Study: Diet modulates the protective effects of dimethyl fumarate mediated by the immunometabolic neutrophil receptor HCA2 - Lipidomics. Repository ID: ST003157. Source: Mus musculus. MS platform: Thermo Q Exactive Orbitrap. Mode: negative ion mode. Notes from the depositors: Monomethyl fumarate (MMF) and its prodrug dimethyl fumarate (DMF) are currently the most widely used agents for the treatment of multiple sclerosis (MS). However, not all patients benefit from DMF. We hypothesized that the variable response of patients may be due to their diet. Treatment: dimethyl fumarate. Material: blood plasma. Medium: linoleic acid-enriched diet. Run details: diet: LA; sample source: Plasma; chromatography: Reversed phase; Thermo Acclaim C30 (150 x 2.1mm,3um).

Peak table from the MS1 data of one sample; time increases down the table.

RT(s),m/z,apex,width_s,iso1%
274,738.502,1.2e5,9,43
274,679.468,1.1e5,15,25
274,711.466,8.4e4,10,34
274,670.448,5.3e4,14,-
274,452.279,4.7e4,10,27
274,1300.704,4.1e4,7,64
274,305.249,4.0e4,7,-
274,424.352,3.6e4,26,-
276,423.327,1.5e5,9,30
276,619.446,8.5e4,16,41
276,830.452,5.0e4,9,40
277,1332.729,5.1e5,11,66
277,1267.648,1.0e5,9,60
279,1400.716,7.1e4,9,75
280,435.348,7.3e4,13,-
280,632.924,4.7e4,25,-
280,696.457,4.5e4,8,-
280,700.912,3.4e4,15,-
282,463.289,4.2e5,11,28
282,655.423,1.8e5,10,40
282,1165.686,1.4e5,10,77
282,323.220,1.3e5,8,-
282,340.211,9.3e4,8,-
282,531.277,6.2e4,8,-
282,478.294,4.8e4,8,-
282,564.936,4.6e4,30,-
282,724.874,3.6e4,28,-
282,670.902,3.4e4,18,-
282,942.654,3.4e4,4,72
283,413.364,5.2e5,9,32
283,632.475,3.3e5,9,36
283,678.481,2.9e5,9,33
283,588.898,1.9e5,12,12
283,931.594,1.0e5,10,54
283,656.886,9.2e4,12,-
283,615.945,9.1e4,15,-
283,255.233,8.1e4,8,-
283,602.914,8.0e4,15,-
283,452.923,6.9e4,12,-
283,751.920,6.3e4,15,-
283,967.573,6.1e4,7,-
283,871.574,5.7e4,7,68
283,475.328,5.7e4,10,-
283,1129.649,5.5e4,10,-
283,819.908,4.3e4,15,-
283,409.311,4.2e4,9,-
283,918.511,4.1e4,10,-
283,510.882,4.0e4,17,-
283,994.593,3.6e4,10,-
283,1113.653,3.5e4,14,-
283,481.351,3.3e4,7,-
286,1249.691,5.3e5,9,67
286,355.158,3.4e5,9,-
286,293.176,3.0e5,15,17
286,520.910,2.0e5,12,9
286,1203.687,1.9e5,9,62
286,477.305,1.5e5,13,33
286,423.348,1.4e5,24,-
286,1317.678,1.2e5,9,68
286,547.957,1.1e5,18,22
286,718.448,1.1e5,9,-
286,515.330,1.0e5,9,41
286,601.411,9.1e4,13,43
286,534.926,8.4e4,12,-
286,445.331,8.2e4,40,-
286,683.933,7.4e4,12,-
286,1385.666,7.0e4,12,80
286,457.083,5.5e4,45,35
286,469.330,5.2e4,21,48
286,473.283,4.7e4,10,-
286,578.869,4.6e4,17,-
286,466.939,4.2e4,15,-
286,1239.662,4.1e4,9,-
286,429.151,4.1e4,17,-
286,414.338,3.9e4,22,-
286,945.576,3.4e4,7,-
287,381.174,4.3e5,8,-
287,281.248,3.6e5,10,-
287,361.163,2.9e5,15,16
287,349.236,2.2e5,10,-
287,441.088,1.7e5,17,41
287,459.327,1.6e5,12,26
287,585.487,1.3e5,8,-
287,947.590,1.2e5,9,72
287,366.226,1.2e5,10,-
287,1330.712,1.1e5,10,-
287,980.438,1.1e5,8,-
287,378.153,8.8e4,17,30
287,1213.654,6.6e4,8,-
287,473.364,6.5e4,16,34
287,485.211,5.5e4,5,-
287,983.567,3.9e4,8,-
287,946.578,3.7e4,7,-
287,311.202,3.4e4,22,-
289,776.476,4.9e5,8,56
289,622.409,4.0e5,14,28
289,562.388,3.3e5,11,30
289,315.042,3.1e5,17,-
289,664.382,2.4e5,10,50
289,732.369,1.8e5,10,29
289,929.579,1.8e5,8,45
289,800.357,1.7e5,8,29
289,844.463,1.5e5,8,49
289,912.452,1.3e5,10,-
289,1265.632,1.2e5,10,74
289,868.344,1.1e5,10,53
289,729.179,1.1e5,8,69
289,1003.411,1.0e5,10,51
289,793.466,7.7e4,8,-
289,1048.427,7.3e4,8,-
289,936.332,6.8e4,14,64
289,440.080,5.8e4,14,-
289,346.000,3.9e4,17,-
289,766.446,3.7e4,10,-
289,351.134,3.7e4,17,-
289,707.499,3.7e4,10,-
291,734.504,3.6e5,16,49
291,734.423,3.4e5,10,38
291,731.460,2.5e5,11,38
291,802.411,2.3e5,10,49
291,799.448,1.9e5,10,45
291,701.527,1.8e5,6,-
291,870.399,1.8e5,10,37
291,938.386,1.7e5,10,-
291,867.434,1.4e5,10,49
291,1006.374,1.4e5,10,35
291,935.422,1.2e5,10,35
291,311.295,1.0e5,11,-
291,1074.360,8.3e4,11,-
291,1301.683,6.8e4,7,-
291,1142.348,6.4e4,7,-
291,1004.320,5.7e4,12,-
291,1071.397,5.4e4,14,-
291,690.397,5.3e4,10,-
291,1072.306,5.0e4,12,-
291,471.346,4.4e4,18,-
291,1476.768,3.9e4,14,73
291,450.367,3.7e4,14,-
291,497.138,3.6e4,17,-
291,393.262,3.6e4,8,-
293,1233.696,2.6e5,9,58
293,1041.632,1.6e5,9,-
293,802.492,5.7e4,7,-
293,676.464,5.4e4,11,-
293,820.503,4.8e4,11,-
295,689.488,1.0e6,11,42
295,629.467,7.2e5,11,45
295,1460.775,1.1e5,8,-
297,1382.704,3.6e5,12,87
300,577.318,1.1e6,14,-
300,669.267,9.7e5,14,41
300,523.262,5.7e5,14,45
300,1159.561,2.7e5,10,-
300,300.005,2.0e5,12,-
300,407.353,1.8e5,14,-
300,713.293,1.7e5,14,-
300,487.379,1.4e5,9,-
302,1930.177,1.1e6,7,86
302,1419.908,1.1e6,7,94
302,1509.877,8.7e5,10,112
302,491.319,7.4e5,10,26
302,1577.864,6.1e5,10,122
302,425.363,5.1e5,14,37
302,1999.166,4.9e5,7,-
302,2420.466,4.6e5,7,-
302,1298.599,3.1e5,7,-
302,1011.556,3.0e5,7,-
302,1645.850,2.7e5,7,136
302,1038.572,2.6e5,7,-
302,1133.597,2.4e5,10,-
302,465.036,2.1e5,10,-
302,637.409,1.7e5,9,-
303,832.288,5.2e5,12,64
303,595.262,4.0e5,10,-
303,1226.548,3.6e5,10,-
303,1320.581,2.9e5,7,-
303,341.999,2.1e5,10,-
303,900.276,2.0e5,14,-
303,465.566,1.9e5,11,-
303,325.184,1.8e5,12,-
303,449.363,1.6e5,14,-
303,645.306,1.5e5,14,-
303,751.271,1.2e5,12,-
305,737.254,6.8e5,15,23
305,1293.531,3.1e5,10,-
305,873.229,2.7e5,15,-
305,1232.684,2.3e5,8,-
305,578.321,2.3e5,15,-
309,778.530,6.4e5,11,-
309,805.242,3.8e5,15,-
310,752.515,9.5e5,16,49
310,447.346,1.4e5,10,37
310,452.924,4.2e4,30,-
312,913.585,1.1e6,9,58
312,665.488,3.7e5,9,-
312,677.488,3.3e5,7,49
312,605.467,2.8e5,9,36
312,441.088,1.0e5,32,-
312,566.345,6.5e4,5,-
312,663.425,6.4e4,8,-
